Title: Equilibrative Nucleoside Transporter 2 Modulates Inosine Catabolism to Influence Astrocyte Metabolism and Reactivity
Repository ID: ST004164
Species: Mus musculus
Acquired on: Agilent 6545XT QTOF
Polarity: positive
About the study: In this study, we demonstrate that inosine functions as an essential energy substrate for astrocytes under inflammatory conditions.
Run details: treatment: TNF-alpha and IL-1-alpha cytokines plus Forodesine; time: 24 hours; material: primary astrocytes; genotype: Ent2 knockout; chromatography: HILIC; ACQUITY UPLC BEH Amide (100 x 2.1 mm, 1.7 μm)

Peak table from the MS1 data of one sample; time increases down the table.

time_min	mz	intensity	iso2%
5.81	198.197	4.3e2	-
5.82	325.163	1.4e3	-
5.82	726.151	8.7e2	-
5.82	110.096	3.8e2	-
5.82	79.054	3.1e2	-
5.82	215.223	1.4e3	-
5.82	146.164	3.7e2	-
5.82	210.196	3.0e2	-
5.82	153.091	2.9e2	-
5.83	174.896	5.6e2	-
5.83	103.955	4.1e2	-
5.83	159.168	3.0e2	-
5.84	196.877	5.4e2	-
5.84	116.071	4.8e2	-
5.84	112.112	4.8e2	-
5.84	70.065	4.6e2	-
5.84	212.851	3.8e2	-
5.84	139.075	2.8e2	-
5.85	743.084	7.8e2	-
5.85	121.064	3.3e2	-
5.85	122.081	3.1e2	-
5.85	107.086	2.6e2	-
5.86	405.008	1.1e3	-
5.86	410.214	3.4e2	-
5.86	165.054	3.0e2	-
5.87	169.085	4.8e2	-
5.88	712.189	3.7e2	-
5.88	112.051	2.7e2	-
5.88	627.947	2.6e2	-
5.89	1014.996	1.2e3	-
5.89	360.032	7.5e2	-
5.89	82.998	5.5e2	-
5.89	322.076	5.1e2	-
5.89	1036.974	4.0e2	-
5.89	1052.949	3.9e2	-
5.89	130.050	3.8e2	-
5.89	344.057	3.2e2	-
5.89	187.081	2.5e2	-
5.90	155.069	2.5e2	-
5.92	730.182	2.6e2	-
5.94	567.938	1.2e3	-
5.94	583.913	6.7e2	-
5.94	551.964	5.1e2	-
5.94	547.959	3.9e2	-
5.96	100.075	3.9e2	-
5.96	139.076	3.3e2	-
5.96	183.101	2.9e2	-
5.96	141.091	2.6e2	-
5.97	109.101	5.7e2	-
5.97	109.051	5.7e2	-
5.97	121.101	4.7e2	-
5.98	137.065	1.6e3	-
6.00	115.076	6.2e2	-
6.01	111.080	4.6e2	-
6.01	174.896	4.4e2	-
6.01	125.071	3.7e2	-
6.01	127.075	3.1e2	-
6.02	438.117	9.0e2	-
6.02	79.054	4.0e2	-
6.02	108.080	3.3e2	-
6.02	165.054	3.2e2	-
6.03	444.031	1.3e3	-
6.03	434.170	5.4e2	-
6.03	560.284	5.4e2	-
6.03	466.012	3.4e2	-
6.03	867.331	2.8e2	-
6.04	152.057	5.5e2	-
6.04	140.126	3.7e2	-
6.04	122.096	3.5e2	-
6.05	735.115	5.4e2	-
6.05	481.986	3.9e2	-
6.06	979.482	5.1e2	-
6.06	212.851	4.8e2	-
6.06	734.863	4.6e2	-
6.06	399.142	2.8e2	-
6.07	139.051	4.9e2	-
6.07	138.066	6.0e2	-
6.08	98.975	1.1e3	-
6.08	180.904	5.3e2	-
6.08	142.142	4.0e2	-
6.08	155.069	3.1e2	-
6.08	157.169	2.4e2	-
6.09	103.086	4.7e2	-
6.09	128.125	3.7e2	-
6.09	153.091	3.4e2	-
6.10	114.103	7.4e2	-
6.10	196.877	6.0e2	-
6.10	216.226	5.4e2	-
6.11	70.065	1.3e3	-
6.11	160.901	5.9e2	-
6.11	115.087	3.6e2	-
6.12	112.087	5.8e2	-
6.12	128.070	4.3e2	-
6.12	133.097	3.9e2	-
6.12	429.240	3.3e2	-
6.12	107.086	3.2e2	-
6.12	640.043	3.9e2	-
6.13	556.135	7.5e2	-
6.13	544.911	5.9e2	-
6.14	522.929	1.2e3	-
6.14	506.956	1.2e3	-
6.14	98.984	9.7e2	-
6.14	182.081	5.0e2	-
6.14	502.001	3.1e2	-
6.15	84.045	7.2e2	-
6.15	307.083	5.9e2	-
6.15	97.028	3.6e2	-
6.16	258.110	1.2e3	-
6.16	484.115	5.6e2	-
6.16	1097.124	5.0e2	-
6.16	482.270	4.7e2	-
6.16	155.070	3.3e2	-
6.17	744.081	1.5e3	-
6.17	669.076	3.7e2	-
6.18	130.050	6.0e2	-
6.19	673.095	7.1e2	-
6.19	119.087	2.7e2	-
6.20	125.071	4.0e2	-
6.20	123.055	3.6e2	-
6.20	111.044	3.1e2	-
6.21	657.120	4.9e2	-
6.21	689.068	3.3e2	-
6.21	375.098	7.2e2	-
6.22	144.113	7.6e2	-
6.22	359.123	2.9e2	-
6.22	177.125	2.4e2	-
6.23	98.060	4.4e2	-
6.23	112.087	3.5e2	-
6.23	399.143	3.1e2	-
6.24	165.054	2.9e2	-
6.24	218.859	2.6e2	-
6.26	103.955	9.9e2	-
6.26	110.071	8.9e2	-
6.26	263.134	4.3e2	-
6.26	108.080	3.1e2	-
6.26	91.054	4.8e2	-
6.27	77.038	4.9e2	-
6.27	90.935	4.7e2	-
6.28	90.110	3.4e2	-
6.29	180.904	4.8e2	-
6.29	109.064	4.5e2	-
6.29	172.181	2.8e2	-
6.31	183.101	3.1e2	-
6.31	429.241	2.3e2	-
6.32	100.076	3.1e2	-
6.32	107.086	2.7e2	-
6.33	111.044	3.2e2	-
6.34	505.971	8.8e2	-
6.34	543.927	6.0e2	-
6.34	101.060	5.0e2	-
6.34	105.954	3.8e2	-
6.34	484.983	3.2e2	-
6.34	437.302	2.9e2	-
6.36	521.946	7.8e2	-
6.36	123.055	3.7e2	-
6.36	527.954	3.5e2	-
6.36	463.317	2.8e2	-
6.36	95.024	6.5e2	-
6.37	153.138	5.9e2	-
6.37	629.243	5.6e2	-
6.38	196.877	5.2e2	-
6.38	155.069	3.4e2	-
6.39	139.075	3.6e2	-
6.39	108.080	2.7e2	-
6.41	128.126	4.3e2	-
6.41	79.054	4.0e2	-
6.41	152.070	2.9e2	-
6.42	127.075	3.6e2	-
6.42	90.935	3.4e2	-
6.43	183.101	2.6e2	-
6.44	301.152	8.3e2	-
6.44	140.126	4.7e2	-
6.45	128.070	3.2e2	-
6.47	545.977	1.2e3	-
6.47	561.952	9.7e2	-
6.47	583.932	5.4e2	-
6.47	109.064	4.2e2	-
6.47	258.110	3.6e2	-
6.48	111.080	5.1e2	-
6.48	262.051	3.4e2	-
6.49	147.113	1.3e3	-
6.51	113.046	4.5e2	-
6.51	85.065	4.2e2	-
6.51	123.055	2.5e2	-
6.51	246.155	1.2e3	-
6.51	140.056	5.3e2	-
6.51	182.080	5.2e2	-
6.52	132.076	5.4e2	-
6.53	210.196	3.7e2	-
6.53	56.049	3.0e2	-
6.56	429.240	2.8e2	-
6.56	139.051	4.1e2	-
6.56	144.139	3.8e2	-
6.59	108.080	4.0e2	-
6.60	320.218	3.5e2	-
6.61	98.975	1.4e3	-
6.61	128.070	4.0e2	-
6.61	122.096	3.4e2	-
6.62	124.076	4.1e2	-
6.63	171.149	1.4e3	-
6.63	137.097	3.5e2	-
6.64	176.875	4.9e2	-
6.64	121.064	2.4e2	-
6.66	240.170	4.6e2	-
6.66	165.054	3.5e2	-
6.66	85.065	2.7e2	-
6.66	100.075	6.3e2	-
6.67	155.070	2.7e2	-
6.71	109.064	3.3e2	-
6.71	130.159	4.3e2	-
6.73	129.102	5.7e2	-
6.73	213.208	3.1e2	-
6.73	139.075	2.6e2	-
6.74	153.091	3.4e2	-
6.75	216.226	1.6e3	-
6.75	147.113	7.9e2	-
6.75	122.096	2.9e2	-
6.75	124.087	2.6e2	-
6.76	108.080	3.4e2	-
6.76	123.055	2.9e2	-
6.76	110.096	1.3e3	-
6.76	99.099	5.4e2	-
6.76	218.859	2.7e2	-
6.77	127.074	3.8e2	-
6.79	434.261	4.3e2	-
6.80	172.181	4.2e2	-
6.80	155.069	2.8e2	-
6.82	139.076	3.2e2	-
6.83	140.126	4.0e2	-
6.83	105.954	3.8e2	-
6.83	101.108	3.1e2	-
6.83	182.080	3.0e2	-
6.84	146.106	4.3e2	-
6.85	96.080	9.4e2	-
6.87	55.054	6.3e2	-
6.89	56.050	3.2e2	-
6.89	112.077	3.1e2	-
6.92	84.045	2.7e2	-
6.93	310.187	5.0e2	-
6.94	325.160	6.8e2	-
6.95	210.196	3.6e2	-
6.96	143.154	6.0e2	-
6.97	528.250	3.7e2	-
6.99	187.144	7.1e2	-
6.99	125.071	3.9e2	-
6.99	262.128	3.6e2	-
7.00	203.222	1.1e3	-
7.00	138.066	6.1e2	-
7.01	117.102	9.6e2	-
7.01	79.054	4.3e2	-
7.01	109.064	3.4e2	-
7.01	82.065	1.1e3	-
7.01	100.075	1.1e3	-
7.01	725.004	3.5e2	-
7.02	142.142	5.0e2	-
7.04	159.168	1.2e3	-
7.04	128.070	3.6e2	-
7.05	111.080	4.6e2	-
7.06	437.097	2.8e2	-
7.06	156.149	5.5e2	-
7.07	153.091	3.2e2	-
7.08	108.080	3.6e2	-
7.08	123.055	2.9e2	-
7.08	165.054	2.8e2	-
7.09	105.954	3.6e2	-
7.10	130.142	8.3e2	-
7.11	155.069	3.5e2	-
7.11	127.074	3.4e2	-
7.11	221.124	3.3e2	-
7.11	139.075	3.0e2	-
7.13	142.032	9.2e2	-
7.15	199.132	3.1e2	-
7.17	160.901	1.3e3	-
7.18	726.365	4.6e2	-
7.18	174.077	4.1e2	-
7.18	132.076	3.4e2	-
7.19	244.147	9.3e2	-
7.19	790.065	4.3e2	-
7.19	107.086	3.4e2	-
7.20	726.651	5.9e2	-
7.20	227.186	4.9e2	-
7.20	127.075	2.8e2	-
7.21	291.184	9.6e2	-
7.21	158.118	4.6e2	-
7.21	375.097	3.0e2	-
7.21	263.170	7.5e2	-
7.21	230.132	5.3e2	-
7.22	239.114	4.5e2	-
7.22	196.876	3.5e2	-
7.22	137.097	2.7e2	-
7.23	437.096	3.0e2	-
7.24	152.070	3.7e2	-
7.29	111.080	4.5e2	-
7.29	109.076	4.3e2	-
7.30	198.197	1.1e3	-
7.30	127.075	2.9e2	-
7.31	139.050	4.6e2	-
7.31	90.110	4.4e2	-
7.31	105.954	2.9e2	-
7.33	109.064	3.9e2	-
7.34	212.095	3.3e2	-
7.35	128.126	4.9e2	-
7.35	84.045	3.2e2	-
7.35	137.097	3.0e2	-
7.36	180.998	2.9e2	-
7.38	153.091	4.4e2	-
7.38	79.054	3.1e2	-
7.39	103.086	5.3e2	-
7.39	108.080	3.2e2	-
7.40	122.096	2.6e2	-
7.44	706.084	5.6e2	-
7.44	705.941	3.6e2	-
7.45	617.949	6.7e2	-
7.45	263.169	3.9e2	-
7.45	544.244	3.4e2	-
7.45	127.074	3.3e2	-
7.45	823.425	3.1e2	-
7.46	113.060	5.2e2	-
7.46	618.075	5.2e2	-
7.46	125.071	3.1e2	-
7.46	100.075	2.6e2	-
7.49	437.097	3.1e2	-
7.50	113.115	4.2e2	-
7.50	250.987	2.7e2	-
7.50	90.110	3.6e2	-
7.53	104.071	8.5e2	-
7.54	213.208	2.7e2	-
7.55	147.169	5.5e2	-
7.55	137.096	2.7e2	-
7.55	180.904	3.0e2	-
7.56	375.097	4.2e2	-
7.58	281.048	4.1e2	-
7.58	180.998	3.3e2	-
7.59	712.788	8.1e2	-
7.59	724.933	6.1e2	-
7.59	844.748	4.2e2	-
7.59	258.110	4.0e2	-
7.59	1013.696	3.8e2	-
7.59	718.358	3.3e2	-
7.60	1001.697	1.6e3	-
7.60	624.067	1.6e3	-
7.60	713.504	1.5e3	-
7.60	1005.494	1.4e3	-
7.60	841.085	1.3e3	-
7.60	858.248	1.3e3	-
7.60	721.361	1.3e3	-
7.60	720.931	1.1e3	-
7.60	840.917	1.0e3	-
7.60	624.318	1.0e3	-
7.60	1029.893	9.4e2	-
7.60	724.788	9.0e2	-
7.60	1030.094	8.9e2	-
7.60	1005.894	8.6e2	-
7.60	715.929	8.6e2	-
7.60	735.928	8.4e2	-
7.60	716.073	8.3e2	-
7.60	1014.297	8.2e2	-
7.60	715.791	8.1e2	-
7.60	1005.292	7.9e2	-
7.60	835.084	7.4e2	-
7.60	1029.693	7.1e2	-
7.60	735.786	6.8e2	-
7.60	1247.121	6.6e2	-
7.60	1030.494	6.2e2	-
7.60	834.082	6.2e2	-
7.60	1006.090	6.1e2	-
7.60	858.079	6.0e2	-
7.60	721.648	5.8e2	-
7.60	855.579	5.3e2	-
7.60	1009.097	5.1e2	-
7.60	115.076	5.0e2	-
7.60	736.358	4.9e2	-
7.60	626.816	4.9e2	-
7.60	715.069	4.7e2	-
7.60	1013.497	4.7e2	-
7.60	1008.894	4.5e2	-
7.60	862.415	4.5e2	-
7.60	1029.493	4.4e2	-
7.60	840.750	4.2e2	-
7.60	739.786	3.9e2	-
7.60	359.123	3.7e2	-
7.60	624.192	1.5e3	-
7.60	721.218	1.4e3	-
7.60	715.357	1.4e3	-
7.60	715.500	1.3e3	-
7.60	834.246	1.3e3	-
7.60	834.747	1.3e3	-
7.60	715.644	1.2e3	-
7.60	1005.695	1.2e3	-
7.60	721.074	1.2e3	-
7.60	715.214	1.2e3	-
7.60	621.945	8.9e2	-
7.60	831.418	8.9e2	-
7.60	736.072	8.7e2	-
7.60	1030.294	8.1e2	-
7.60	1014.096	7.9e2	-
7.60	713.649	7.8e2	-
7.60	724.646	7.4e2	-
7.60	1241.124	7.2e2	-
7.60	1000.694	7.0e2	-
